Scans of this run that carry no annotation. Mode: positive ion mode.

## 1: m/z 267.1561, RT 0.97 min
267.1552;1000
251.1813;166
203.0618;121
249.1697;101
220.0933;99
205.1646;96
106.0498;92
249.1231;92
189.0205;88
177.0529;85
173.0804;82
163.0911;79
132.1008;78
136.0593;78
213.1593;73
265.1637;73
135.0845;73
247.1556;69
152.1245;65
99.0431;62
139.0828;58
178.0559;58
252.1938;57
206.9734;56
249.2008;56
167.0719;55
166.0834;52
159.0779;50

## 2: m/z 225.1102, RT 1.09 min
225.1092;1000
127.1105;78
121.0449;76
131.0706;64
207.1024;53
182.1253;49
114.0942;47
133.1002;46
127.0774;44
207.1447;43
153.0898;41
208.1509;41
120.0860;39
186.0614;39
209.1173;38
97.1077;37
129.0504;36
151.1113;35
209.0752;35
150.0965;35
119.0987;34
191.1373;34
209.1718;33
136.0900;32
177.9728;32
164.0690;30
121.0810;29
207.0766;22

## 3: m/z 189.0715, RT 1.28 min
146.0597;1000
118.0663;371
189.0726;332
144.0786;188
147.0623;135
170.0644;108
171.0672;92
173.0746;66
171.1749;52
117.0560;51
125.0692;48
146.0981;41
172.0650;41
143.0700;39
155.0708;39
117.0713;36
160.1229;31
115.0741;31
125.9223;27

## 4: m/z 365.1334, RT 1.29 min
188.0708;1000
205.0977;787
365.1340;625
157.1239;312
349.2782;218
167.0696;188
146.0595;187
117.0904;166
206.1008;161
178.1401;104
347.2227;104
211.0577;103
216.0738;102
173.1533;97
170.0865;94
273.1110;92
170.9953;86
233.1715;86
137.0627;85
158.1331;83
128.0608;82
183.1019;82
249.1014;82
286.9710;80
349.1379;80
171.0627;78
177.0703;78
223.0891;78

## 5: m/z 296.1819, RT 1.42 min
183.0988;1000
114.0877;131
184.1030;118
182.0922;102
136.0705;73
259.1689;61
88.9707;57
121.0459;49
134.0439;48
257.2318;44
163.1515;43
167.0747;42
235.1617;41
161.0800;39
211.1591;39
216.1106;39
264.0761;37
251.1851;36
267.1163;35
99.0434;34
126.0788;34
279.1385;34
177.1697;34
279.2307;33
235.0850;33
179.1479;30
294.0367;30
201.1083;30

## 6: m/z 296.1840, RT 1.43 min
183.0989;1000
184.1040;201
181.0804;103
201.1138;74
175.1335;67
114.0885;61
109.1032;56
123.0791;50
245.0774;42
145.0679;39
237.1153;39
117.0874;38
136.0786;38
161.1164;36
234.0410;36
177.1695;36
184.1494;36
278.1091;36
154.0842;33
160.0842;32
200.9805;32
205.1281;31
165.0864;30
245.2049;29
155.1046;28
268.1074;28
253.9678;27
223.1031;27

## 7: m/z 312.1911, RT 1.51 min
312.1909;1000
221.1679;127
266.1845;123
183.0976;116
267.1854;114
297.2422;104
149.0582;103
268.1946;85
211.1637;82
166.0858;74
156.0765;73
223.0632;65
275.0808;65
223.1015;63
110.0726;60
230.1612;59
293.1088;59
127.1127;58
147.1194;57
143.1099;56
102.0642;56
94.0251;55
195.1249;55
293.2083;55
159.1121;51
238.1610;50
274.1505;49
199.0900;48

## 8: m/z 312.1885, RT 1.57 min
312.1925;1000
266.1882;247
183.0992;85
110.0707;76
95.0893;67
216.1765;64
114.0975;62
295.1265;56
265.1581;55
266.0149;53
267.0540;53
275.1647;53
271.1563;52
296.1078;49
181.0504;48
109.1048;47
176.1569;46
252.0943;46
165.1507;44
185.0811;44
161.0542;43
149.0564;43
205.0766;43
216.1034;43
237.0667;43
294.1812;42
120.0870;42
101.0678;41

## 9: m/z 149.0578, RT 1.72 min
149.0597;1000
105.0338;294
134.9723;90
123.0821;83
128.0548;83
106.0365;82
91.0515;68
84.9592;67
131.0680;38

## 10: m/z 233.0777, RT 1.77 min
233.0786;1000
139.1088;202
215.1277;172
215.2181;102
209.0567;92
217.1417;78
173.0818;74
153.0881;72
204.0432;68
188.1233;66
112.0806;65
197.1105;65
179.1073;65
129.0499;63
153.1293;62
215.0758;62
141.0669;61
133.0954;60
148.9757;58
100.0480;57
231.1687;57
181.0843;49
177.0007;49
190.1394;48
155.1033;46
188.1616;46
117.0736;41
139.0742;40

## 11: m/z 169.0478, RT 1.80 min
169.0483;1000
141.0522;347
151.0957;325
151.0737;238
125.0971;151
126.0958;141
110.0760;124
95.0817;115
126.0307;112
109.0660;108
153.0149;107
111.0420;100
81.0699;95
155.0339;93
124.0774;89

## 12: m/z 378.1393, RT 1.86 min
199.0603;1000
303.0851;302
167.0312;132
173.0795;120
195.0993;95
205.0808;92
155.0704;91
277.0921;87
154.0204;83
157.0122;78
140.0526;77
245.1117;73
151.0384;72
241.0377;68
149.0626;67
212.0945;66
341.1689;66
115.0765;65
323.1914;65
201.1379;64
279.0760;64
103.0468;63
107.0843;63
345.1337;63
180.0790;60
191.0582;60
227.0334;60
145.0521;57

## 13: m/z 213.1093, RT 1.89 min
213.1091;1000
121.0296;672
106.0357;347
195.1029;271
191.1146;265
169.0886;222
153.0907;200
150.0573;173
211.0902;155
119.0518;151
155.0675;151
166.0467;150
98.9773;142
196.9163;130
154.1255;127
195.1681;127
163.0347;122
181.0584;120
170.0848;118
204.0629;109
201.0281;104
123.0861;103
168.1057;100
193.9478;100
101.0309;99
176.9796;99
196.1048;98
124.0623;90

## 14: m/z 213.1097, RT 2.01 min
121.0280;1000
213.1091;781
195.0994;141
196.0733;131
153.0900;127
197.1172;113
139.0441;95
163.0683;91
183.0278;89
150.0642;88
167.0710;88
195.0618;82
124.1176;78
96.0514;76
163.0880;75
113.0614;72
196.1083;71
119.0367;66
156.1031;66
135.1097;66
95.0518;62
110.0718;60
156.9803;57
166.1339;56
163.0339;53
161.0606;52
178.0954;51
186.1027;49

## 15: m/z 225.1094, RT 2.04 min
225.1089;1000
207.0646;109
121.0398;90
207.1009;78
192.0353;65
145.1002;63
179.0690;62
100.1077;62
127.1097;61
208.1325;61
149.0995;59
180.0987;59
221.0862;59
119.0479;56
215.0928;55
123.0760;54
125.1209;49
161.0603;46
96.0801;44
103.0743;42
169.0290;42
209.1166;41
221.0487;40
216.0602;39
143.0313;39
153.0830;39
157.1218;37
189.0892;37

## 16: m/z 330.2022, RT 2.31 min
330.2004;1000
149.0589;942
200.1037;342
167.0685;297
137.0637;109
154.1196;106
215.1385;103
182.0923;77
201.1345;70
105.0350;64
312.1862;61
132.1110;54
311.1411;54
99.0566;49
277.1721;47
328.2300;47
165.0693;47
143.1118;44
197.1245;44
155.0699;40
87.0451;39
249.1568;38
198.0894;38
208.1056;38
149.0902;36
151.0826;36
156.1137;36
268.2300;36

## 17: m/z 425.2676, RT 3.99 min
117.0543;1000
175.1310;385
423.2342;349
175.0971;296
423.2047;237
275.1319;214
117.0902;206
233.1402;158
123.0461;144
423.2810;126
189.1274;119
177.0541;113
389.2044;106
118.0931;105
165.0898;103
251.1454;103
232.1286;102
411.2953;92
391.2521;90
407.3039;86
99.0801;85
183.0707;82
225.1027;81
309.2054;74
214.1203;71
351.2147;70
387.2100;70
118.0594;65

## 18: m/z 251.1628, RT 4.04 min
251.1613;1000
233.1544;57
165.0939;50
133.1040;38
157.1237;36
235.1406;32
205.0934;32
93.0676;32
175.1328;31
242.1112;30
117.0898;30
115.0767;27
189.1310;26
193.1305;24
230.0964;24
101.0580;23
157.0930;21
235.1698;21
138.1005;20
111.0829;20
205.0496;20
95.0489;19
142.0764;19
243.1076;19
121.0644;18
135.1107;18
81.0491;17
175.1171;17

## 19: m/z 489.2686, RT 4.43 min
227.1295;1000
245.1373;505
125.0959;477
435.2315;373
471.2606;371
487.2326;358
301.1649;355
455.2625;307
189.1140;283
271.1315;279
473.2575;273
469.2429;257
289.0729;232
487.3177;232
183.1022;225
335.1802;221
283.1521;215
209.1150;210
141.0907;209
155.1034;208
472.2609;207
265.1357;206
417.2626;204
249.1553;197
487.2033;195
433.2524;190
299.1432;189
469.2724;189

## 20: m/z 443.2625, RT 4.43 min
443.2676;1000
441.2485;921
391.2458;861
425.3118;770
409.2573;738
125.0950;612
407.2526;540
427.2654;527
99.0452;525
183.1342;459
179.1030;445
411.2755;445
143.1062;434
117.0921;427
425.2101;425
175.1302;420
183.1129;406
393.2671;397
115.0776;394
109.0647;388
141.0903;383
231.1252;359
251.1691;352
161.0955;344
209.1510;337
233.1541;332
159.1144;330
441.3278;327

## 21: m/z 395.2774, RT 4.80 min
377.2694;1000
295.2240;542
378.2740;539
393.2211;459
359.2594;354
117.0903;348
133.0986;316
121.1000;288
177.1265;269
149.0952;234
141.0909;228
125.0945;225
393.2607;223
341.2419;220
249.1420;212
363.2137;212
157.1203;211
393.1864;204
115.1118;193
135.1155;185
107.0825;184
127.1128;184
241.1144;178
109.1039;177
359.2245;172
165.1246;172
191.1428;171
126.1016;168

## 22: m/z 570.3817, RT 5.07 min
570.3845;1000
131.0691;510
189.1107;318
247.1522;189
568.3313;179
227.1243;169
535.3239;166
567.3148;157
245.1377;127
551.3221;108
555.3503;100
117.0553;92
537.3440;92
351.2116;90
567.3676;86
316.2826;77
207.1235;76
381.1827;76
97.0997;73
309.2110;72
397.2181;70
367.2410;69
536.3307;68
556.3852;68
165.0882;67
175.1053;67
399.1983;67
317.2926;67

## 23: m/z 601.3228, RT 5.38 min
598.3283;1000
599.3296;584
227.1265;511
583.3162;457
413.2169;406
117.0907;184
410.2209;173
189.1092;125
397.2243;124
171.0998;120
409.2234;117
584.3131;107
175.1320;106
415.2314;105
187.0956;86
414.2227;78
585.3214;76
581.3310;71
567.3384;70
245.1365;67
388.2455;63
99.0437;63
599.4567;55
395.2085;54
228.1315;53
399.2339;49
213.1091;47
398.2214;47

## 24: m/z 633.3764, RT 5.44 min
633.3778;1000
227.1286;693
613.3591;546
595.3478;498
561.3637;482
369.2289;353
125.0984;269
283.1568;251
631.3585;243
189.1140;236
614.3677;235
387.2387;234
471.2564;227
245.1380;221
415.2333;205
397.2264;186
631.3988;184
599.3397;182
171.0972;181
596.3542;181
581.3337;180
429.2433;169
425.2499;159
191.1079;149
117.0908;148
563.3705;136
333.2036;134
453.2513;120

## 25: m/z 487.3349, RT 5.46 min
485.2701;1000
227.1249;887
451.3223;799
147.1136;791
485.3148;719
125.0978;681
446.3051;623
471.3437;609
95.0864;598
163.1100;548
467.3003;535
115.0802;529
247.1666;477
433.2893;477
468.3403;468
177.0897;452
385.2316;449
423.3294;449
451.2554;446
283.1544;441
445.2747;433
453.3332;427
123.0796;421
143.0711;421
469.3265;419
141.0911;397
149.1312;397
119.0846;380

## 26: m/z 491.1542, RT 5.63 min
334.0953;1000
488.3274;268
149.0586;190
105.0328;181
489.3316;158
475.1065;151
335.0969;89
160.9919;63
371.0784;61
389.0895;61
476.1089;59
215.0228;56
197.0109;50
267.0552;50
345.0624;38
150.0634;38
157.1231;31
489.2752;27
178.9978;26
285.0689;26
273.0769;24
336.0922;24

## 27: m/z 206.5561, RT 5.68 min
105.0323;1000
179.0008;378
201.8368;159
195.0420;156
197.0128;134
198.0131;122
148.1195;108
191.1233;107
163.1113;66
189.1268;64
189.0943;52

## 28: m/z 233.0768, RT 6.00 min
233.0755;1000
217.1474;179
179.1072;144
197.1176;104
85.0284;102
209.7631;95
217.1178;95
161.1290;94
215.1287;94
101.0621;85
172.1161;84
173.1359;74
190.0964;72
212.8519;71

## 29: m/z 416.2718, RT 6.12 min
319.2843;1000
320.2880;191
151.0952;178
336.3096;151
117.0557;73
117.0905;66
133.0843;61
416.2693;40
399.2415;33
175.1300;26
337.3120;24
245.1387;20

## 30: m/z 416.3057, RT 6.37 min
117.0906;1000
233.1746;468
175.1322;467
115.0758;138
291.2135;125
118.0951;92
166.1280;91
108.0849;89
99.0807;86
176.1384;82
367.2687;77
101.0952;67
157.1220;63
309.2265;62
137.1064;61
349.2588;61
193.1442;52
295.2701;46
414.3518;43
119.0843;32
204.1508;29
146.1153;29
173.1193;29
77.0618;28
251.1855;27
234.1769;25
310.2305;23
407.2839;23

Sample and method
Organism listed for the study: Homo sapiens
Acquired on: maXis
Preparation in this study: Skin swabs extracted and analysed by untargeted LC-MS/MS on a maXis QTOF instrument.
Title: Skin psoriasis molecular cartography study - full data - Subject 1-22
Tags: Skin, Psoriasis
